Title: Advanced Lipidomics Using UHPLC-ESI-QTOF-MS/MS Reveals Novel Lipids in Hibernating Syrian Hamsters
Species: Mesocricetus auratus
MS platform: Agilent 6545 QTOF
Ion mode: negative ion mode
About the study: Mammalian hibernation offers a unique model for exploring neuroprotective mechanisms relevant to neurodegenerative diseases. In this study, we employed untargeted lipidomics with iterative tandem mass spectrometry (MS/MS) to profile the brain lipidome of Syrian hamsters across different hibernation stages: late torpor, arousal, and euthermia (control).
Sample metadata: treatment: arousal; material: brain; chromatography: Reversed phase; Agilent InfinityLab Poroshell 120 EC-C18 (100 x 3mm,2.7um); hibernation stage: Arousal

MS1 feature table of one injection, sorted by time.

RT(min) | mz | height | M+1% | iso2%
17.28 | 280.977 | 1.0e3 | - | -
17.28 | 731.007 | 8.0e2 | - | -
17.31 | 265.007 | 2.1e3 | - | -
17.31 | 513.990 | 1.3e3 | - | -
17.31 | 734.962 | 9.1e2 | - | -
17.31 | 398.334 | 7.2e2 | - | -
17.33 | 101.001 | 1.2e3 | - | -
17.33 | 858.948 | 7.9e2 | - | -
17.33 | 169.086 | 8.0e2 | - | -
17.36 | 663.002 | 8.3e2 | - | -
17.37 | 591.021 | 8.3e2 | - | -
17.38 | 446.961 | 1.1e3 | - | -
17.39 | 786.991 | 8.5e2 | - | -
17.39 | 552.025 | 7.8e2 | - | -
17.40 | 341.198 | 1.0e3 | - | -
17.40 | 832.931 | 7.6e2 | - | -
17.40 | 563.027 | 6.7e2 | - | -
17.41 | 127.075 | 7.6e2 | - | -
17.41 | 482.297 | 7.2e2 | - | -
17.43 | 433.318 | 7.6e2 | - | -
17.43 | 348.013 | 1.2e3 | - | -
17.43 | 853.000 | 8.4e2 | - | -
17.43 | 419.301 | 7.2e2 | - | -
17.43 | 571.192 | 6.7e2 | - | -
17.44 | 186.113 | 1.1e3 | - | -
17.44 | 605.025 | 1.1e3 | - | -
17.44 | 387.217 | 8.5e2 | - | -
17.45 | 389.029 | 7.5e2 | - | -
17.45 | 552.033 | 7.2e2 | - | -
17.46 | 221.153 | 7.1e2 | - | -
17.47 | 773.004 | 1.1e3 | - | -
17.47 | 404.970 | 7.9e2 | - | -
17.47 | 157.086 | 7.2e2 | - | -
17.48 | 842.963 | 8.1e2 | - | -
17.48 | 594.991 | 7.9e2 | - | -
17.48 | 718.983 | 7.3e2 | - | -
17.49 | 194.081 | 6.8e2 | - | -
17.50 | 591.020 | 8.3e2 | - | -
17.50 | 456.279 | 7.2e2 | - | -
17.50 | 677.025 | 6.9e2 | - | -
